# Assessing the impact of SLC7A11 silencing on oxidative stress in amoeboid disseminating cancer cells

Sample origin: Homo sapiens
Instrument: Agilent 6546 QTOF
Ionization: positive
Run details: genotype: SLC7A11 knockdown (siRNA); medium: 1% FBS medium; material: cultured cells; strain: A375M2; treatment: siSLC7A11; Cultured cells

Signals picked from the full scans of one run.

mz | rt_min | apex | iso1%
443.330 | 17.56 | 5.7e3 | -
547.343 | 17.56 | 4.8e3 | -
425.154 | 17.58 | 6.5e3 | -
481.257 | 17.58 | 5.8e3 | -
546.276 | 17.58 | 4.7e3 | 37
251.162 | 17.58 | 4.6e3 | -
353.350 | 17.60 | 1.8e4 | 25
555.383 | 17.60 | 1.3e4 | -
963.498 | 17.60 | 1.1e4 | 59
493.243 | 17.60 | 9.5e3 | 53
351.175 | 17.60 | 8.6e3 | -
194.116 | 17.61 | 1.2e4 | 17
427.170 | 17.61 | 1.2e4 | 31
471.231 | 17.63 | 1.3e4 | 38
343.149 | 17.63 | 8.6e3 | -
495.216 | 17.63 | 5.4e3 | -
279.191 | 17.63 | 4.7e3 | -
319.310 | 17.66 | 1.5e4 | 27
307.074 | 17.66 | 1.0e4 | -
449.146 | 17.66 | 7.3e3 | -
285.091 | 17.66 | 5.0e3 | -
771.516 | 17.68 | 1.4e4 | 66
437.191 | 17.68 | 1.2e4 | 43
391.329 | 17.68 | 9.4e3 | -
318.313 | 17.70 | 2.0e4 | -
647.388 | 17.70 | 1.2e4 | 35
242.915 | 17.70 | 1.2e4 | -
913.548 | 17.70 | 1.2e4 | 77
789.419 | 17.70 | 1.1e4 | 58
235.131 | 17.70 | 8.6e3 | -
426.355 | 17.70 | 8.2e3 | 25
377.165 | 17.70 | 7.2e3 | 28
273.087 | 17.70 | 6.7e3 | -
415.119 | 17.70 | 5.5e3 | -
595.281 | 17.71 | 5.0e3 | 50
281.293 | 17.73 | 1.6e4 | -
371.144 | 17.73 | 7.9e3 | -
280.298 | 17.75 | 7.5e3 | -
314.282 | 17.75 | 5.8e3 | -
355.300 | 17.75 | 5.5e3 | -
379.164 | 17.75 | 5.2e3 | -
451.191 | 17.78 | 1.8e4 | 26
249.108 | 17.78 | 1.3e4 | -
286.879 | 17.78 | 7.7e3 | -
307.222 | 17.78 | 7.4e3 | -
299.100 | 17.78 | 5.4e3 | -
270.314 | 17.78 | 5.3e3 | -
423.196 | 17.80 | 1.3e4 | -
412.200 | 17.80 | 1.0e4 | 19
264.897 | 17.80 | 9.8e3 | -
357.166 | 17.80 | 4.5e3 | -
539.206 | 17.81 | 1.8e4 | 32
342.371 | 17.81 | 1.4e4 | -
623.312 | 17.81 | 9.5e3 | -
556.367 | 17.81 | 8.9e3 | -
590.452 | 17.81 | 6.4e3 | -
1069.789 | 17.81 | 5.4e3 | 47
249.155 | 17.81 | 4.7e3 | -
315.155 | 17.83 | 1.4e4 | 21
310.233 | 17.83 | 1.2e4 | 21
288.252 | 17.83 | 5.5e3 | -
700.508 | 17.83 | 4.9e3 | 68
555.179 | 17.83 | 4.6e3 | -
617.261 | 17.83 | 4.5e3 | -
417.279 | 17.85 | 9.2e3 | -
496.387 | 17.85 | 7.4e3 | -
331.128 | 17.85 | 5.8e3 | -
682.352 | 17.86 | 8.4e3 | 51
645.294 | 17.86 | 6.8e3 | 48
407.165 | 17.88 | 2.1e4 | 29
1069.772 | 17.88 | 4.7e3 | 60
285.202 | 17.90 | 8.1e3 | -
373.254 | 17.90 | 7.9e3 | -
363.139 | 17.90 | 5.3e3 | -
332.329 | 17.91 | 1.0e4 | -
329.227 | 17.91 | 8.7e3 | -
583.268 | 17.95 | 7.5e3 | -
609.329 | 17.96 | 7.3e3 | -
337.233 | 17.98 | 1.0e4 | 34
507.216 | 17.98 | 8.1e3 | 27
339.348 | 17.98 | 5.4e3 | -
515.257 | 17.98 | 4.7e3 | 54
944.659 | 18.00 | 1.4e4 | 49
493.164 | 18.00 | 6.3e3 | -
786.593 | 18.00 | 4.5e3 | -
457.151 | 18.01 | 8.7e3 | -
435.355 | 18.01 | 6.0e3 | -
369.259 | 18.01 | 5.1e3 | -
493.244 | 18.03 | 1.3e4 | 85
821.515 | 18.03 | 5.8e3 | -
550.249 | 18.05 | 1.5e4 | 29
300.288 | 18.05 | 6.6e3 | -
572.231 | 18.05 | 5.5e3 | -
528.268 | 18.06 | 1.5e4 | 23
249.181 | 18.06 | 9.0e3 | -
425.284 | 18.06 | 6.4e3 | 29
539.243 | 18.08 | 2.1e4 | 33
381.259 | 18.08 | 1.4e4 | 30
385.340 | 18.08 | 1.0e4 | -
471.231 | 18.08 | 8.7e3 | 49
935.447 | 18.08 | 8.7e3 | 50
340.338 | 18.08 | 7.9e3 | -
1069.785 | 18.08 | 6.1e3 | -
572.331 | 18.08 | 4.9e3 | 36
268.298 | 18.11 | 8.1e3 | -
643.278 | 18.11 | 5.5e3 | -
548.271 | 18.13 | 1.6e4 | 35
520.249 | 18.13 | 1.4e4 | 27
526.289 | 18.13 | 1.4e4 | 36
478.318 | 18.13 | 8.0e3 | -
469.180 | 18.13 | 6.8e3 | -
415.301 | 18.13 | 6.3e3 | -
385.271 | 18.13 | 4.9e3 | -
570.253 | 18.13 | 4.9e3 | -
451.170 | 18.15 | 1.4e4 | 32
494.320 | 18.15 | 9.0e3 | 42
572.326 | 18.15 | 6.1e3 | -
312.361 | 18.16 | 1.2e4 | 35
448.251 | 18.16 | 7.1e3 | 26
945.669 | 18.16 | 6.2e3 | -
580.336 | 18.16 | 4.5e3 | -
367.366 | 18.18 | 8.8e3 | 39
569.379 | 18.18 | 6.7e3 | -
303.154 | 18.20 | 8.0e3 | -
475.362 | 18.20 | 5.8e3 | -
621.296 | 18.20 | 5.5e3 | -
773.394 | 18.20 | 5.0e3 | -
432.241 | 18.20 | 4.9e3 | 45
357.143 | 18.20 | 4.8e3 | -
879.513 | 18.21 | 4.9e3 | 72
601.250 | 18.23 | 2.2e4 | 34
283.262 | 18.25 | 1.3e4 | 25
427.387 | 18.25 | 7.2e3 | -
303.060 | 18.25 | 4.9e3 | -
337.103 | 18.26 | 1.6e4 | 32
340.354 | 18.26 | 9.0e3 | -
361.272 | 18.26 | 8.0e3 | 30
422.260 | 18.26 | 7.4e3 | -
149.059 | 18.26 | 6.1e3 | -
241.176 | 18.26 | 5.2e3 | -
147.080 | 18.28 | 2.1e4 | 13
400.340 | 18.28 | 2.1e4 | 24
853.512 | 18.28 | 1.2e4 | 56
546.254 | 18.28 | 1.2e4 | 32
839.283 | 18.28 | 1.1e4 | 43
523.211 | 18.28 | 9.7e3 | 31
119.085 | 18.28 | 7.3e3 | -
355.084 | 18.28 | 5.7e3 | -
453.369 | 18.28 | 5.5e3 | 47
556.379 | 18.28 | 4.6e3 | -
484.371 | 18.30 | 6.7e3 | -
391.145 | 18.30 | 6.1e3 | -
483.197 | 18.30 | 5.3e3 | -
339.176 | 18.31 | 1.7e4 | 27
337.160 | 18.31 | 1.1e4 | 30
590.317 | 18.31 | 5.5e3 | -
568.337 | 18.31 | 4.9e3 | -
408.290 | 18.33 | 1.2e4 | 33
599.234 | 18.33 | 9.1e3 | 42
661.269 | 18.33 | 4.7e3 | -
431.238 | 18.35 | 1.5e4 | -
372.363 | 18.35 | 1.2e4 | -
357.182 | 18.35 | 7.6e3 | -
379.169 | 18.35 | 5.1e3 | -
430.271 | 18.35 | 4.9e3 | -
407.165 | 18.36 | 1.3e4 | 30
277.178 | 18.36 | 6.9e3 | -
360.337 | 18.36 | 6.6e3 | -
806.572 | 18.36 | 5.4e3 | -
533.362 | 18.36 | 5.0e3 | 48
270.314 | 18.36 | 4.8e3 | -
205.157 | 18.36 | 4.5e3 | -
673.205 | 18.38 | 6.1e3 | 38
322.345 | 18.38 | 5.9e3 | -
221.116 | 18.38 | 4.9e3 | -
381.144 | 18.40 | 5.3e3 | -
943.655 | 18.41 | 2.1e4 | -
820.515 | 18.41 | 1.6e4 | -
480.342 | 18.41 | 6.1e3 | -
315.154 | 18.41 | 5.6e3 | -
365.191 | 18.43 | 7.5e3 | -
389.170 | 18.43 | 6.6e3 | -
436.340 | 18.45 | 1.2e4 | -
309.277 | 18.45 | 8.9e3 | -
434.337 | 18.45 | 6.8e3 | 42
502.324 | 18.45 | 5.6e3 | -
945.674 | 18.45 | 5.1e3 | -
541.395 | 18.45 | 4.7e3 | -
282.277 | 18.46 | 1.5e4 | -
426.355 | 18.46 | 1.2e4 | 33
804.598 | 18.46 | 9.5e3 | 35
433.337 | 18.46 | 8.7e3 | -
539.243 | 18.46 | 7.4e3 | -
372.345 | 18.48 | 1.9e4 | 25
653.357 | 18.48 | 1.2e4 | 42
566.318 | 18.48 | 6.9e3 | 39
544.335 | 18.48 | 6.8e3 | 42
189.014 | 18.48 | 5.1e3 | -
373.365 | 18.48 | 4.6e3 | -
771.453 | 18.50 | 1.3e4 | 48
895.581 | 18.50 | 1.0e4 | 46
360.337 | 18.50 | 8.0e3 | -
317.170 | 18.50 | 5.6e3 | -
556.393 | 18.50 | 4.8e3 | -
397.157 | 18.51 | 8.3e3 | -
324.360 | 18.53 | 8.0e3 | -
508.373 | 18.53 | 5.3e3 | -
223.110 | 18.55 | 9.5e3 | -
326.635 | 18.56 | 1.2e4 | 35
326.679 | 18.56 | 1.1e4 | -
326.657 | 18.56 | 1.1e4 | 46
326.700 | 18.56 | 7.5e3 | -
609.331 | 18.58 | 2.0e4 | 36
345.182 | 18.58 | 1.3e4 | -
590.318 | 18.58 | 6.0e3 | 55
568.336 | 18.58 | 5.2e3 | -
495.216 | 18.60 | 6.2e3 | -
353.134 | 18.65 | 1.3e4 | 22
599.235 | 18.65 | 7.1e3 | -
592.259 | 18.65 | 5.6e3 | 41
346.345 | 18.65 | 5.1e3 | -
150.026 | 18.66 | 1.8e4 | 16
359.238 | 18.66 | 1.5e4 | 25
550.287 | 18.66 | 1.3e4 | 33
436.339 | 18.66 | 1.3e4 | -
528.305 | 18.66 | 1.1e4 | 38
572.269 | 18.66 | 7.3e3 | -
573.167 | 18.66 | 6.1e3 | -
301.151 | 18.66 | 5.9e3 | -
821.515 | 18.68 | 6.6e3 | -
530.354 | 18.68 | 4.8e3 | -
209.152 | 18.70 | 1.1e4 | -
413.238 | 18.70 | 7.6e3 | -
340.392 | 18.70 | 5.3e3 | -
416.371 | 18.71 | 9.8e3 | 32
279.157 | 18.73 | 2.3e4 | -
167.033 | 18.73 | 2.0e4 | -
309.324 | 18.75 | 7.1e3 | -
393.289 | 18.75 | 5.7e3 | -
504.303 | 18.76 | 4.6e3 | -
482.322 | 18.76 | 4.5e3 | -
387.270 | 18.78 | 7.6e3 | -
299.218 | 18.78 | 6.9e3 | -
343.243 | 18.78 | 5.5e3 | -
548.292 | 18.78 | 5.5e3 | 44
760.589 | 18.78 | 5.4e3 | -
481.252 | 18.80 | 1.9e4 | 35
302.142 | 18.80 | 9.8e3 | -
544.335 | 18.80 | 7.1e3 | 31
566.318 | 18.80 | 4.9e3 | 59
807.551 | 18.80 | 4.8e3 | -
430.257 | 18.81 | 5.2e3 | -
879.514 | 18.83 | 1.7e4 | 77
121.027 | 18.83 | 1.5e4 | -
381.143 | 18.83 | 1.1e4 | 41
897.525 | 18.83 | 1.0e4 | 59
343.130 | 18.83 | 5.0e3 | -
222.147 | 18.83 | 4.9e3 | -
383.123 | 18.85 | 2.2e4 | 35
149.030 | 18.85 | 1.5e4 | -
247.071 | 18.85 | 9.1e3 | -
381.087 | 18.85 | 7.3e3 | -
105.033 | 18.85 | 7.2e3 | -
413.240 | 18.85 | 7.0e3 | -
898.525 | 18.85 | 6.9e3 | 40
340.392 | 18.86 | 2.1e4 | 33
226.950 | 18.86 | 8.3e3 | -
511.246 | 18.86 | 4.7e3 | -
397.138 | 18.88 | 1.0e4 | -
581.253 | 18.88 | 7.2e3 | 46
757.400 | 18.88 | 6.7e3 | 57
329.211 | 18.88 | 5.3e3 | -
881.522 | 18.88 | 4.9e3 | 57
367.128 | 18.90 | 1.7e4 | 41
542.317 | 18.90 | 5.7e3 | -
520.335 | 18.90 | 5.0e3 | -
437.342 | 18.90 | 4.8e3 | -
563.371 | 18.91 | 6.0e3 | 36
280.160 | 18.91 | 4.7e3 | -
547.248 | 18.93 | 9.0e3 | -
487.227 | 18.93 | 7.0e3 | -
761.418 | 18.93 | 6.1e3 | -
481.401 | 18.93 | 5.4e3 | -
542.323 | 18.93 | 4.5e3 | -
119.085 | 18.95 | 8.9e3 | -
666.235 | 18.95 | 8.4e3 | 33
387.089 | 18.95 | 6.5e3 | -
734.220 | 18.95 | 6.4e3 | -
408.181 | 18.95 | 5.1e3 | -
533.221 | 18.95 | 5.0e3 | -
901.506 | 18.95 | 4.9e3 | 59
268.298 | 18.96 | 1.4e4 | -
347.181 | 18.96 | 1.4e4 | 21
369.382 | 18.96 | 6.4e3 | 37
519.346 | 18.96 | 5.2e3 | -
351.027 | 18.96 | 5.2e3 | -
504.277 | 19.00 | 6.5e3 | -
333.313 | 19.00 | 6.3e3 | -
498.303 | 19.00 | 5.6e3 | -
475.321 | 19.01 | 1.5e4 | 37
457.151 | 19.01 | 9.5e3 | -
251.123 | 19.01 | 7.8e3 | -
337.118 | 19.01 | 5.0e3 | -
437.212 | 19.03 | 7.6e3 | -
435.170 | 19.03 | 4.7e3 | -
607.237 | 19.05 | 5.1e3 | -
311.292 | 19.06 | 1.3e4 | 28
556.454 | 19.06 | 8.9e3 | 39
428.370 | 19.06 | 7.5e3 | 42
426.340 | 19.06 | 7.1e3 | 35
539.441 | 19.06 | 5.4e3 | 46
931.671 | 19.06 | 4.7e3 | -
241.176 | 19.10 | 8.5e3 | -
200.200 | 19.10 | 6.7e3 | -
313.233 | 19.10 | 6.6e3 | -
409.234 | 19.10 | 5.7e3 | -
472.227 | 19.10 | 5.2e3 | -
365.287 | 19.10 | 5.1e3 | -
354.407 | 19.11 | 1.8e4 | 34
382.313 | 19.11 | 7.6e3 | -
255.192 | 19.11 | 6.4e3 | -
710.221 | 19.13 | 7.9e3 | 36
539.315 | 19.13 | 5.6e3 | 44
429.257 | 19.13 | 5.5e3 | -
642.234 | 19.15 | 1.2e4 | 32
1081.542 | 19.15 | 1.1e4 | 65
509.224 | 19.15 | 9.6e3 | 28
556.398 | 19.15 | 8.1e3 | -
556.378 | 19.15 | 7.9e3 | -
1059.561 | 19.15 | 7.8e3 | 73
1103.524 | 19.15 | 6.5e3 | 79
691.257 | 19.15 | 4.9e3 | -
601.352 | 19.15 | 4.8e3 | -
491.357 | 19.15 | 4.7e3 | -
513.340 | 19.15 | 4.7e3 | -
750.212 | 19.15 | 4.6e3 | -
571.360 | 19.16 | 7.3e3 | -
517.417 | 19.16 | 4.6e3 | -
618.312 | 19.18 | 2.0e4 | 39
351.176 | 19.18 | 1.8e4 | 27
596.331 | 19.18 | 1.6e4 | 42
439.227 | 19.18 | 1.4e4 | 27
713.332 | 19.18 | 4.8e3 | -
232.111 | 19.18 | 4.5e3 | -
576.460 | 19.20 | 5.9e3 | -
549.229 | 19.20 | 4.8e3 | -
400.392 | 19.20 | 4.7e3 | -
481.263 | 19.21 | 4.6e3 | -
592.333 | 19.23 | 5.0e3 | -
761.586 | 19.23 | 4.8e3 | -
591.405 | 19.23 | 4.6e3 | 46
679.425 | 19.23 | 4.6e3 | -
465.243 | 19.25 | 8.7e3 | -
415.207 | 19.25 | 5.2e3 | -
352.351 | 19.25 | 4.8e3 | -
758.562 | 19.25 | 4.8e3 | -
319.222 | 19.26 | 1.7e4 | 23
843.364 | 19.26 | 4.5e3 | -
497.218 | 19.28 | 9.0e3 | -
409.218 | 19.28 | 5.7e3 | -
498.222 | 19.28 | 5.0e3 | -
363.175 | 19.28 | 4.8e3 | -
487.357 | 19.28 | 4.7e3 | -
451.227 | 19.30 | 2.2e4 | 20
245.152 | 19.30 | 7.2e3 | -
444.401 | 19.30 | 6.5e3 | -
353.191 | 19.30 | 4.7e3 | -
185.131 | 19.31 | 7.5e3 | -
541.401 | 19.31 | 5.5e3 | -
837.341 | 19.31 | 5.3e3 | 67
273.147 | 19.33 | 1.9e4 | 21
717.429 | 19.33 | 1.2e4 | 51
213.126 | 19.35 | 2.1e4 | 24
305.172 | 19.35 | 1.3e4 | -
243.134 | 19.35 | 1.0e4 | -
741.408 | 19.35 | 8.0e3 | 59
381.144 | 19.35 | 6.3e3 | 42
157.100 | 19.35 | 6.0e3 | -
209.095 | 19.36 | 1.4e4 | -
343.128 | 19.36 | 6.5e3 | -
793.314 | 19.38 | 6.6e3 | -
526.285 | 19.38 | 6.3e3 | -
504.303 | 19.40 | 1.1e4 | 37
128.061 | 19.40 | 6.7e3 | -
373.215 | 19.40 | 5.8e3 | -
199.110 | 19.41 | 1.6e4 | -
143.084 | 19.41 | 1.5e4 | -
231.136 | 19.41 | 7.0e3 | -
171.116 | 19.41 | 6.2e3 | -
219.173 | 19.41 | 5.5e3 | -
1070.808 | 19.41 | 5.3e3 | -
321.238 | 19.41 | 5.1e3 | -
227.105 | 19.43 | 9.2e3 | -
413.191 | 19.43 | 7.7e3 | -
589.250 | 19.43 | 7.3e3 | -
259.131 | 19.43 | 6.4e3 | -
291.192 | 19.43 | 5.7e3 | -
521.203 | 19.43 | 4.8e3 | -
482.321 | 19.45 | 9.2e3 | 39
419.201 | 19.45 | 8.1e3 | -
